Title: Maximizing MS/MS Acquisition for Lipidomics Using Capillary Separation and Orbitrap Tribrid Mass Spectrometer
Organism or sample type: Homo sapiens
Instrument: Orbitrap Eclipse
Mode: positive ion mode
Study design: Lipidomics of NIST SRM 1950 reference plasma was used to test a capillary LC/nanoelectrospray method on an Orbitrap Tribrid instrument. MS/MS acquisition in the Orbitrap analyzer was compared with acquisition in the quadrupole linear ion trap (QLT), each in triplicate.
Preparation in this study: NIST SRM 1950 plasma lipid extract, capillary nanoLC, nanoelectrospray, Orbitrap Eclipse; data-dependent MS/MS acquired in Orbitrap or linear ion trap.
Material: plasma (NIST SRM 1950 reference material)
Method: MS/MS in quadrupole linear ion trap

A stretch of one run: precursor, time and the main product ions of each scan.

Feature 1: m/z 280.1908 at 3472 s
m/e	Relative intensity %
150.0360	100
148.9760	90
56.9880	20
207.0151	11
101.0340	8
219.9181	6
57.9760	5
59.0770	4
72.9851	3
83.0400	3
224.1020	3
167.1880	3

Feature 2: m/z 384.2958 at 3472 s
m/e	Relative intensity %
58.9030	100
227.0751	24
343.0650	16
210.0310	13
285.0720	12
56.9970	12
71.0040	12
84.9050	12
202.1661	11
102.1100	10
80.9631	10
117.0560	10
94.9850	9
367.3390	9
339.2810	9
175.0670	9
223.0160	9
164.1690	8

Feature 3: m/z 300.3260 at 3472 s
m/e	Relative intensity %
300.3251	100
57.0170	40
282.0510	32
96.9990	19
222.8490	17
89.0880	16
71.0420	15
284.0670	13
171.0871	12
102.0940	11
86.0811	10
200.0631	10
82.9741	9
202.1911	9
91.0171	9
109.8521	8
229.1171	8
137.0931	8

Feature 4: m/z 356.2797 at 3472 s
m/e	Relative intensity %
285.9970	100
73.0040	88
91.0370	86
285.0230	36
161.1260	29
74.0170	25
249.3150	21
56.9020	19
91.9830	17
269.8420	17
59.0720	12
114.0651	8
84.9551	8
111.1231	8
82.9550	7
177.1171	7
268.8870	7
210.0680	6

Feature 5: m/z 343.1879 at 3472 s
m/e	Relative intensity %
162.9991	100
104.9170	70
72.9340	64
91.0161	51
201.9310	46
220.1360	35
99.0050	25
74.9210	23
219.7970	23
315.2040	19
57.0310	16
327.0831	14
128.9530	13
100.8660	12
254.9720	11
71.0810	10
123.1600	10
115.0551	9

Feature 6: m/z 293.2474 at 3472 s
m/e	Relative intensity %
101.0440	100
148.9420	19
123.0401	13
56.9450	10
209.0621	9
58.8950	8
111.1360	6
257.1420	6
181.0810	5
80.9280	5
101.9351	4
96.9880	4
163.0081	4
135.0871	4
201.1911	4
229.1200	4
108.9190	4
193.1050	4

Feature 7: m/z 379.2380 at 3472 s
m/e	Relative intensity %
250.2050	100
249.8261	45
56.9460	45
232.0200	44
187.1331	42
191.0280	38
217.0340	37
123.1230	36
235.1501	35
259.0670	35
261.0370	31
243.1641	29
227.0650	29
155.0400	27
318.9970	24
105.1260	20
361.0500	20
114.0560	19

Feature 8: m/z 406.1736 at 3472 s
m/e	Relative intensity %
241.0270	100
227.0810	76
223.0971	69
228.9230	64
302.9741	48
225.0280	45
148.9020	43
85.9401	43
382.8710	36
314.9760	33
227.9401	32
244.9480	31
298.9830	30
298.2240	30
333.9120	26
163.0690	26
81.0420	25
389.0641	24

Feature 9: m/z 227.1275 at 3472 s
m/e	Relative intensity %
54.9081	100
55.9520	55
84.0790	36
82.9840	36
56.9500	32
59.9030	28
88.0570	18
200.1670	16
72.9650	16
81.0210	15
73.9720	13
95.0560	13
218.0870	9
71.0001	8
157.9531	8
147.1690	8
209.9890	7
86.9481	7

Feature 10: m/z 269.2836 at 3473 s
m/e	Relative intensity %
99.0751	100
54.9151	32
56.9860	9
83.0701	6
81.1120	4
69.0560	4

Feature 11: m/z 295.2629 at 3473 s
m/e	Relative intensity %
225.0181	100
91.1141	22
73.0321	21
227.0161	16

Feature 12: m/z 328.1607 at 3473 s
m/e	Relative intensity %
99.0270	100
221.9471	14
240.0390	13
174.9350	9
239.0711	5
226.0181	5
187.0670	4
176.8160	3

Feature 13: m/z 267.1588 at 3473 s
m/e	Relative intensity %
249.0340	100
109.1400	55
84.9840	55
244.1290	54
57.0470	53
98.9391	45
83.0691	37
69.0400	36
54.9380	28
212.9910	27
70.9110	27
123.0090	24
158.9170	24
207.1870	23
73.0111	23
120.9961	23
225.9060	23
206.0290	23

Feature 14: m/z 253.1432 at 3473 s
m/e	Relative intensity %
197.1430	100
56.9600	78
99.0630	78
141.0240	50
228.9680	48
68.9670	30
179.0760	30
122.9420	20
108.9331	18
225.0390	18
83.0890	15
95.0280	15
89.0240	15
97.0131	14
137.0640	14
81.0660	13
54.9030	13
138.9821	13

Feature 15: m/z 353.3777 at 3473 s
m/e	Relative intensity %
56.9760	100
99.0390	74
83.0040	51
69.0050	44
100.0720	28
70.9650	28
84.9260	18
100.8911	17
108.9910	17
95.1170	17
97.0490	15
224.0941	15
155.0390	13
58.0671	12
183.0030	12
153.8181	11
147.8850	11
193.0351	11

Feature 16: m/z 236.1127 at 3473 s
m/e	Relative intensity %
57.0080	100
218.9601	100
180.1150	75
140.9250	51
94.9740	42
178.9940	34
57.9930	31
104.0440	26
55.9680	20
58.9150	20
77.0060	14
104.9960	14
71.0660	13
134.8941	11
44.9850	10
194.1151	7
133.0060	7
163.9680	7

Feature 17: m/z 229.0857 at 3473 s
m/e	Relative intensity %
100.1190	100
69.0161	19
108.0851	16
115.0411	11
114.1100	10
88.0710	10
54.9261	8
151.0550	6
201.0500	4
73.0121	4
95.0611	4
56.9440	3

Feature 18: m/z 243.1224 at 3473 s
m/e	Relative intensity %
54.8970	100
113.0411	73
116.9450	60
56.9930	60
126.9961	38
186.9921	38
69.0720	38
102.0490	37
81.0370	35
156.9280	33
142.1840	31
105.0740	30
82.9920	29
146.8730	26
95.0480	26
122.9980	24
93.0971	22
149.0350	22

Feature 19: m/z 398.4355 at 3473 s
m/e	Relative intensity %
57.0550	100
398.4400	69
58.9980	54
85.1040	45
86.1181	30
125.1390	30
83.9150	28
119.0680	24
299.0940	22
145.1390	22
69.0530	21
205.1950	21
102.9150	20
250.1420	19
335.3310	19
345.3900	17
157.1480	17
83.0530	17

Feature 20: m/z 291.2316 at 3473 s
m/e	Relative intensity %
56.9540	100
94.9610	41
273.3120	35
178.9881	32
71.0511	32
59.0270	28
105.1041	22
133.1051	20
161.0751	19
109.0631	18
175.1220	17
121.0340	15
147.0101	15
199.0051	15
244.9010	14
217.1500	13
99.0870	13
200.1200	11

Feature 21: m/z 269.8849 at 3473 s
m/e	Relative intensity %
99.0490	100
100.0320	74
54.9780	21
227.9761	13
56.9010	12
55.9510	11
83.0161	10
103.0671	9
153.8510	8
207.8610	7
112.0480	6
158.0721	6
126.0291	6
234.7670	5
213.0840	5
213.8720	5
163.0670	5
252.8100	5

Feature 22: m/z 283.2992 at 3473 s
m/e	Relative intensity %
142.0870	100
143.0100	92
88.0380	41
89.0220	18
54.9190	15
55.9710	4
56.9650	4
85.9980	3

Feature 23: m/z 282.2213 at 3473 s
m/e	Relative intensity %
268.1470	100
73.0080	71
267.8130	55
90.9680	50
58.9280	47
89.0530	39
266.1790	37
225.2591	36
115.1340	35
135.0301	33
221.7790	30
123.0450	27
229.1010	27
197.2001	26
64.9961	26
265.8680	24
222.1900	23
151.9451	23

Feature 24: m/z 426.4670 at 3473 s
m/e	Relative intensity %
228.9381	100
100.9840	60
268.2850	39
86.0750	37
271.0470	37
210.2271	36
100.1021	25
133.0930	22
56.9090	21
69.0260	21
183.9150	18
82.9090	18
286.8740	15
409.2711	15
155.0080	15
354.9180	15
139.0000	13
413.2970	13

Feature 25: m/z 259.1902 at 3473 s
m/e	Relative intensity %
113.0290	100
54.9660	33
56.9720	12
242.2050	9
111.0590	7
99.0371	7
130.0401	5
109.0440	5
183.1341	4
179.0670	4
216.1411	4
135.1131	4
215.7980	4
198.2010	4
151.1960	4
179.9760	4
112.0340	4
69.8871	4

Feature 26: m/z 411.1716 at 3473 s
m/e	Relative intensity %
327.1241	100
369.0781	36
244.0210	15
272.7931	13
393.0861	12
231.0140	11
183.0570	10
230.2231	9
352.2660	8
83.1031	8
273.3160	8
279.1530	8
365.1810	7
277.9030	7
137.1240	7
295.8460	7
114.1021	7
326.1461	6

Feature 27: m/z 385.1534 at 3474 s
m/e	Relative intensity %
226.9990	100
225.0430	56
241.0150	38
223.0220	37
239.0760	29
149.0441	27
221.0421	24
226.1120	22
90.9980	21
166.9931	20
299.0160	20
73.0380	20
297.0670	18
300.9360	18
301.2550	15
229.0190	12
240.1290	11
222.0720	11

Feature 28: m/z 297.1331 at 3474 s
m/e	Relative intensity %
226.9861	100
225.0650	34
91.0250	26
226.0220	23
73.0001	20
56.9841	17
228.8730	14
283.0240	12
83.0810	9
281.0130	9
69.0270	7
85.0330	7
229.2170	7
93.0660	7
75.0621	7
70.9840	7
97.1160	5
81.0530	5

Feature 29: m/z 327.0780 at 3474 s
m/e	Relative intensity %
239.1301	100
221.0090	82
225.0081	28
99.0140	18
90.9550	8
72.9330	8
57.0600	7
85.0941	4
226.9541	4
233.0780	3

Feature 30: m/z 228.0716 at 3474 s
m/e	Relative intensity %
54.9751	100
55.9730	46
83.0250	34
59.9710	30
56.9520	26
87.9700	22
72.9450	20
210.1430	15
81.0960	13
144.0930	10
73.8940	10
217.9951	9
109.1150	9
199.8290	8
107.9900	7
123.0361	7
167.9621	7
186.0910	6

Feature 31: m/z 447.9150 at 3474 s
m/e	Relative intensity %
99.0210	100
209.0960	71
361.8651	46
360.8860	29
148.8831	26
362.2711	23
210.9860	21
321.0791	21
166.9910	19
359.8670	18
318.7661	17
226.9681	17
251.0891	14
222.9480	14
313.7180	14
377.1110	13
225.9100	13
72.9650	12

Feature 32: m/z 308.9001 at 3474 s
m/e	Relative intensity %
57.0061	100
123.0510	77
291.1060	53
116.9410	52
174.9661	29
104.8511	26
133.0501	24
248.9751	20
272.9200	17
97.1110	17
102.1240	16
190.9740	15
217.1571	15
221.2510	15
101.0510	14
247.2150	14
111.0030	14
258.2710	14

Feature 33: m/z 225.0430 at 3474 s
m/e	Relative intensity %
54.9221	100
83.0611	46
72.9741	21
85.0630	4
121.1300	3
69.0531	3

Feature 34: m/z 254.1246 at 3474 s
m/e	Relative intensity %
94.9540	100
56.9610	84
92.9171	51
209.9050	49
236.0221	46
161.0341	45
180.0440	45
120.8911	40
198.2430	39
99.0680	38
226.2101	37
99.9401	31
239.8300	30
145.0781	29
195.1841	27
124.1440	27
86.9480	27
71.8891	26

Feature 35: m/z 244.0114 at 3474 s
m/e	Relative intensity %
224.0750	100
144.9890	79
162.9660	77
115.0081	60
149.0930	50
132.9350	48
82.9450	47
59.0680	47
219.2020	46
121.0300	45
173.0271	44
69.0271	44
108.9751	38
159.0520	38
187.1040	37
229.2130	30
86.0240	28
228.8411	28

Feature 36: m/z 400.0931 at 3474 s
m/e	Relative intensity %
199.0420	100
258.9261	80
88.1200	52
100.9381	47
110.9730	47
54.9280	45
84.8921	45
56.9971	44
128.9810	43
70.9990	34
86.0210	29
300.2940	27
215.0171	25
165.2001	22
240.8101	21
82.9690	18
102.1101	18
279.2461	17

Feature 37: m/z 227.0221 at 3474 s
m/e	Relative intensity %
100.0950	100
69.0130	21
108.0630	19
114.1010	13
54.9721	12
115.1041	9
88.0521	8
83.0150	8
151.1080	6
72.9670	5
104.9491	4
109.0001	3
97.0230	3

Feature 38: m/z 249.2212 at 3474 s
m/e	Relative intensity %
193.1640	100
161.0130	78
118.0490	58
86.0670	36
56.9710	32
59.0511	16
95.0050	15
177.0750	15
115.1560	14
174.9550	14
136.9950	13
191.1111	13
188.8951	12
42.9441	12
133.0660	12
160.0090	12
135.0970	11
147.0420	11

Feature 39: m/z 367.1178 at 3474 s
m/e	Relative intensity %
101.0400	100
59.0590	20
243.9390	11
226.8470	9
244.9830	6
322.1031	6
70.9640	5
244.2880	5
316.2020	5
56.9240	5
291.1431	4
72.0300	4
226.0570	4
86.9361	4
158.9160	3
84.9210	3
258.0941	3
333.6941	3

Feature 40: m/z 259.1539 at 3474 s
m/e	Relative intensity %
111.0370	100
98.9850	45
100.9881	42
216.9690	41
128.9810	40
175.1280	38
197.1060	36
158.9571	36
148.9911	35
54.9201	34
123.1061	33
82.9440	30
57.0340	28
214.9480	27
147.1081	25
117.0901	21
73.0400	19
166.9250	19

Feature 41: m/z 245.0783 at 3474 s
m/e	Relative intensity %
162.9550	100
160.9660	69
144.9400	63
216.9281	55
221.9241	21
219.1330	17
99.0221	13
178.9581	11
54.9170	11
133.1140	11
86.0350	10
234.9831	8
160.0051	8
170.9480	7
83.9581	7
121.0250	7
83.0870	7
114.9750	6

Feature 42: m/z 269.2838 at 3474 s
m/e	Relative intensity %
98.9800	100
100.0930	64
158.2060	20
54.9320	20
228.0650	18
70.9350	16
88.1010	11
83.1171	11
55.8931	9
251.9560	8
85.9920	7
97.0440	6
83.9230	6
84.9730	5
59.0070	5
131.9250	5
57.9090	5
140.1730	5

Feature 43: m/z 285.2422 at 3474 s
m/e	Relative intensity %
159.9630	100
268.8800	50
98.9441	41
216.1190	38
88.0010	32
143.1010	28
142.0811	27
56.9261	25
243.9451	25
116.9790	20
170.1450	20
85.0130	19
144.0510	19
54.9971	18
225.0350	18
125.0180	17
112.0500	16
160.8280	15

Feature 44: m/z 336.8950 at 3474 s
m/e	Relative intensity %
87.0081	100
319.3160	76
273.2220	62
218.9400	56
308.7370	51
121.0441	48
235.0240	42
260.1341	32
160.9930	32
85.8891	31
255.1920	27
257.0780	26
56.9680	22
85.0891	21
246.1050	21
71.9251	21
272.8221	19
177.1550	19

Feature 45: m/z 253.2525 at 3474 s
m/e	Relative intensity %
99.0520	100
197.0710	96
141.0980	68
57.0260	63
228.9250	56
68.9610	33
94.9670	32
179.0490	31
85.0260	31
81.0980	29
123.1000	25
137.1080	22
58.9350	20
207.1441	19
97.0680	19
109.0610	18
235.1030	16
225.1860	15

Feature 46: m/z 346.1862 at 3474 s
m/e	Relative intensity %
99.0900	100
107.9271	30
318.0891	28
158.1770	26
113.1011	23
145.0151	23
222.0440	21
102.0310	20
269.1930	20
115.0171	20
137.0440	20
272.0270	20
109.0920	19
211.9101	19
175.1771	18
99.9990	17
257.7610	16
130.0911	15

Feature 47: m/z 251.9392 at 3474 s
m/e	Relative intensity %
59.0260	100
235.1540	84
57.0060	61
196.0840	46
228.7861	37
59.9670	36
224.1411	28
100.9620	25
149.9180	24
98.9450	22
206.0151	18
119.9740	15
234.0430	15
149.0640	14
210.0131	13
121.0391	11
191.0320	11
153.9621	10

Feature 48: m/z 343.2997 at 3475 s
m/e	Relative intensity %
163.0040	100
105.0130	47
91.1001	35
72.9830	28
56.8930	18
201.8300	16
220.1820	16
97.1050	16
326.8810	15
101.0291	15
219.8580	14
93.0300	11
99.0160	11
100.0220	10
189.1921	9
202.1380	8
143.0011	8
203.1560	6

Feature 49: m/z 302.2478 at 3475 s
m/e	Relative intensity %
99.0380	100
213.0630	14
302.2440	12
140.9950	8
54.9360	6
102.0751	5
105.0260	4
242.9141	4
80.9481	4
56.9200	3

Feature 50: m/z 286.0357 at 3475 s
m/e	Relative intensity %
218.9241	100
162.9680	74
216.9361	59
244.9281	54
144.9220	54
160.9560	51
262.8710	27
56.8941	21
159.9891	14
99.9500	12
86.0370	12
215.8591	11
179.0020	10
99.0420	10
234.8400	8
170.9700	8
225.9890	8
116.9140	8

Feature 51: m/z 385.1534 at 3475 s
m/e	Relative intensity %
129.1331	100
111.0820	58
146.9890	57
227.0480	26
101.0711	25
226.0141	19
71.0560	17
247.0840	17
355.0431	14
222.9620	14
302.0450	13
72.9500	12
91.0381	12
240.0391	11
225.1561	11
246.7460	10
229.0420	10
218.9921	10

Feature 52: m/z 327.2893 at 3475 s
m/e	Relative intensity %
98.9690	100
232.9290	32
174.9211	22
250.9741	17
153.0950	16
57.0611	9
95.1121	7
214.9630	7
171.1081	6
227.9710	6
137.0190	5
85.0950	5
105.0030	5
151.9941	4
67.0460	4
228.8570	4
127.1080	4
229.2171	3

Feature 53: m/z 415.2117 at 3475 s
m/e	Relative intensity %
344.9580	100
119.0630	83
91.0360	37
72.9591	36
397.3711	13
388.3121	6
326.7690	6
185.1330	5
122.8960	5
95.0860	5
369.8020	4
69.1020	4
380.2120	4
140.9340	4
221.0961	4
145.1450	4
357.0720	3
382.9900	3

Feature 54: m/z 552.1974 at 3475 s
m/e	Relative intensity %
239.0661	100
241.0670	69
221.1810	67
224.9590	57
371.1640	49
297.2240	49
223.1010	49
227.0390	44
299.0911	40
295.0781	36
240.0331	34
222.1390	34
148.9751	32
301.1880	32
167.0220	31
354.9901	21
357.0390	19
369.1501	16

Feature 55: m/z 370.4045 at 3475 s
m/e	Relative intensity %
299.9731	100
149.0630	87
166.9310	72
168.0030	51
150.0270	45
299.0880	32
328.0790	27
73.0410	11
57.0190	6
281.7850	6
280.9400	5
282.1450	5
317.1831	5
284.0881	5
225.8990	5
99.0480	4
227.1140	4
58.9270	4

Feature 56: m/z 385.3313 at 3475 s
m/e	Relative intensity %
225.1100	100
238.9640	43
221.0901	38
298.9920	21
149.0430	19
72.9601	14
227.0441	14
167.0020	13
90.9960	13
295.0570	12
99.0180	10
313.1151	5
243.9520	4
159.8881	3

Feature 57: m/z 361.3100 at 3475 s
m/e	Relative intensity %
128.9860	100
163.0830	52
185.1790	50
163.9130	36
99.0761	35
148.8900	31
273.2000	30
86.1010	23
137.0250	22
157.0641	22
135.0400	21
262.1821	20
333.2440	20
97.1320	19
287.2281	19
343.3410	18
184.8590	18
83.0450	17

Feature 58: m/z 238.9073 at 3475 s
m/e	Relative intensity %
221.0760	100
91.0260	76
73.0001	46
44.9071	33
105.0891	31
89.0030	22
163.1380	16
56.9991	16
95.0330	12
133.0490	11
109.0420	8
58.9110	7
69.0420	6
165.0941	5
119.0301	5
212.9250	5
149.0720	5
80.9781	4

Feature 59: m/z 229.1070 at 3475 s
m/e	Relative intensity %
100.0560	100
108.0230	41
69.0431	31
95.0960	18
54.9340	17
88.0790	15
114.1480	12
115.1040	12
82.9451	12
151.0661	11
211.1090	10
56.9820	10
183.2230	9
109.0281	9
104.9451	7
129.1121	6
97.0870	6
155.1060	6

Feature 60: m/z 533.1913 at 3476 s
m/e	Relative intensity %
239.1071	100
239.9780	73
221.1660	64
148.9050	62
222.0960	50
299.1110	40
224.9960	36
299.8311	22
225.9470	22
370.2730	21
296.2811	19
452.3330	17
149.9590	15
168.1741	15
167.1150	11
474.3421	11
227.0620	11
393.0940	11
